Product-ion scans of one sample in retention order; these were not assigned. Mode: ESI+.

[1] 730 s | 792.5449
• (120.9657 535)
• (130.1540 213)
• (146.9856 298)
• (164.0085 827)
• (165.0123 195)
• (184.0742 689)
• (185.0780 176)
• (186.0769 174)
• (627.5400 364)
• (628.5389 197)
• (649.5185 863)
• (650.5219 522)
• (653.5485 188)
• (663.4718 169)
• (664.4617 152)
• (667.5207 147)
• (668.5293 163)
• (747.4966 795)
• (748.5045 430)
• (749.5079 334)
• (790.5428 999)
• (792.5551 339)

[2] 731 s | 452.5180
• (85.1087 106)
• (156.0961 114)
• (197.0677 81)
• (198.2219 162)
• (226.2558 143)
• (229.2403 90)
• (240.2630 93)
• (242.2885 94)
• (243.7232 86)
• (249.1937 100)
• (254.2428 90)
• (254.2837 279)
• (256.2613 81)
• (257.0748 83)
• (258.2745 89)
• (272.2924 137)
• (338.2617 90)
• (355.2669 87)
• (369.9670 94)
• (409.1934 81)
• (419.3769 81)
• (452.5203 999)

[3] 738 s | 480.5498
• (91.0518 135)
• (109.0644 107)
• (109.1013 131)
• (137.0948 110)
• (139.1131 158)
• (140.0667 117)
• (147.1167 119)
• (153.0882 113)
• (259.1314 123)
• (265.2210 135)
• (270.3377 117)
• (311.2469 113)
• (332.2962 129)
• (333.2789 141)
• (339.0995 121)
• (339.2896 117)
• (379.2234 133)
• (441.2923 110)
• (447.3918 107)
• (464.5065 107)
• (477.3264 110)
• (480.5497 999)

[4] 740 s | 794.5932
• (105.0701 65)
• (146.9791 75)
• (160.1227 64)
• (164.0060 117)
• (184.0732 999)
• (185.0780 63)
• (205.1066 65)
• (255.1533 70)
• (551.3286 85)
• (628.5393 123)
• (649.5117 108)
• (650.5142 68)
• (651.5301 77)
• (653.5540 147)
• (655.5589 74)
• (656.5624 67)
• (663.4396 68)
• (748.4935 62)
• (749.5485 63)
• (790.5461 78)
• (791.5391 118)
• (792.5330 104)

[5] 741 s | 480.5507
• (99.0797 121)
• (110.1006 138)
• (116.1232 136)
• (122.1063 164)
• (126.0989 125)
• (126.8657 117)
• (137.0946 182)
• (219.1430 130)
• (225.1516 132)
• (265.1073 125)
• (269.2957 154)
• (270.3091 132)
• (282.3105 130)
• (296.1406 132)
• (331.1263 130)
• (436.1870 123)
• (461.4263 128)
• (463.5124 121)
• (464.3045 136)
• (464.5085 125)
• (477.3318 117)
• (480.5495 999)

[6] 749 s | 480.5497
• (85.1067 36)
• (97.0991 27)
• (121.1000 28)
• (124.0822 26)
• (165.1338 26)
• (179.0057 27)
• (208.2095 26)
• (215.1561 27)
• (226.2534 50)
• (241.2710 25)
• (254.2833 28)
• (255.2956 31)
• (270.3206 29)
• (273.2405 29)
• (299.2029 30)
• (381.0677 26)
• (389.3012 26)
• (443.9426 25)
• (457.2890 25)
• (464.5176 35)
• (478.3249 34)
• (480.5474 999)

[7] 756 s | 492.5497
• (65.0045 292)
• (95.0708 375)
• (124.1200 244)
• (127.0359 262)
• (140.0876 218)
• (167.0760 222)
• (168.0667 249)
• (184.0704 227)
• (193.0862 270)
• (240.2688 262)
• (254.2885 222)
• (362.0148 270)
• (375.2963 231)
• (397.1790 397)
• (443.3820 240)
• (445.2253 340)
• (445.4479 284)
• (452.4812 999)
• (453.4887 257)
• (454.4739 240)
• (490.5276 275)
• (492.5524 799)

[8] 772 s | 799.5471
• (104.1187 51)
• (105.1109 57)
• (146.9868 52)
• (162.9557 185)
• (171.1398 59)
• (184.0729 999)
• (186.0773 89)
• (227.1995 53)
• (228.2044 47)
• (414.2757 61)
• (480.3757 55)
• (484.0642 47)
• (621.4888 59)
• (655.5638 70)
• (657.3609 50)
• (663.6190 49)
• (739.4682 167)
• (743.4732 59)
• (760.5790 110)
• (782.5682 52)
• (797.4471 47)
• (799.5490 85)

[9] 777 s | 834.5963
• (77.9874 62)
• (146.9829 114)
• (147.1169 69)
• (172.0798 69)
• (184.0734 999)
• (185.0759 97)
• (263.2080 76)
• (363.2873 67)
• (489.2403 67)
• (537.3138 72)
• (627.5353 68)
• (628.5397 85)
• (629.5588 69)
• (649.5159 149)
• (650.5298 112)
• (773.5121 167)
• (774.5098 145)
• (775.5185 106)
• (831.6955 80)
• (832.5829 254)
• (832.6425 89)
• (834.5975 140)

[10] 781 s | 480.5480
• (88.0793 40)
• (91.0535 45)
• (124.0890 48)
• (134.1062 42)
• (177.1701 47)
• (254.2931 43)
• (258.2773 43)
• (269.2434 46)
• (269.3347 42)
• (282.3148 43)
• (285.2885 40)
• (309.7297 60)
• (332.3354 47)
• (340.2859 48)
• (373.1466 40)
• (417.4531 40)
• (422.3410 43)
• (443.4153 41)
• (464.5182 58)
• (477.3299 53)
• (478.5250 42)
• (480.5486 999)

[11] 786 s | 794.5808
• (98.9871 231)
• (173.0726 202)
• (184.0740 999)
• (185.0746 500)
• (199.1497 218)
• (651.5222 351)
• (653.5490 832)
• (655.5633 367)
• (734.5729 879)
• (734.6709 234)
• (735.5707 341)
• (736.5761 209)
• (740.4716 253)
• (747.5106 199)
• (760.5856 266)
• (782.5634 272)
• (783.5697 360)
• (790.5325 519)
• (791.5412 209)
• (791.6082 253)
• (792.5922 461)
• (794.5728 307)

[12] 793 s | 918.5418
• (146.9842 447)
• (184.0735 185)
• (185.0698 157)
• (202.0265 171)
• (229.1060 149)
• (323.0950 146)
• (325.0020 149)
• (378.9871 149)
• (440.1736 157)
• (466.5219 185)
• (577.5210 224)
• (601.5137 146)
• (658.3699 171)
• (723.4978 353)
• (739.4674 155)
• (757.5750 166)
• (779.5070 146)
• (782.5691 999)
• (783.5757 400)
• (784.5705 221)
• (835.6260 149)
• (853.6771 160)

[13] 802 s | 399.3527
• (91.0535 150)
• (171.0016 145)
• (184.0765 520)
• (185.0723 142)
• (188.0807 180)
• (189.0580 150)
• (206.9123 147)
• (210.1934 188)
• (222.8604 150)
• (232.1365 142)
• (246.9953 157)
• (252.9540 152)
• (264.2715 226)
• (295.9865 180)
• (296.2967 999)
• (321.2161 170)
• (331.2202 221)
• (335.8379 155)
• (338.1551 157)
• (339.2227 218)
• (357.2235 210)
• (380.8775 162)

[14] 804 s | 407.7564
• (86.0959 396)
• (95.0514 246)
• (124.0851 292)
• (129.9687 300)
• (174.9731 277)
• (174.9941 250)
• (184.0731 938)
• (187.0013 453)
• (198.1881 284)
• (264.2687 380)
• (269.9760 334)
• (279.1143 254)
• (279.2870 250)
• (299.8604 346)
• (323.3879 334)
• (334.1744 338)
• (337.1783 619)
• (347.1885 258)
• (351.1521 353)
• (355.1940 999)
• (356.1973 338)
• (374.8614 254)

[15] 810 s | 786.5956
• (146.9793 100)
• (184.0731 999)
• (478.3513 107)
• (486.8666 116)
• (494.8997 120)
• (556.3896 122)
• (560.7776 116)
• (576.8207 100)
• (580.8470 122)
• (593.3698 102)
• (603.5526 143)
• (615.7786 107)
• (618.5292 159)
• (628.6456 114)
• (636.7606 109)
• (642.2701 111)
• (644.4230 100)
• (644.7813 125)
• (644.8873 107)
• (671.0485 114)
• (728.0227 114)
• (759.3810 118)

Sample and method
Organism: Homo sapiens sputum microbiota with fermented food microbes
Acquired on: maXis
Study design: Co-cultures of cystic fibrosis sputum samples with fermented food samples were grown in the WinCF system. Designs include fermented foods alone, sputum alone, sputum with food, and fermented foods at varying pH.
Material: cystic fibrosis sputum
Treatment: co-culture with fermented food FF13
Title: CF Sputum vs. Food
Tags: sputum
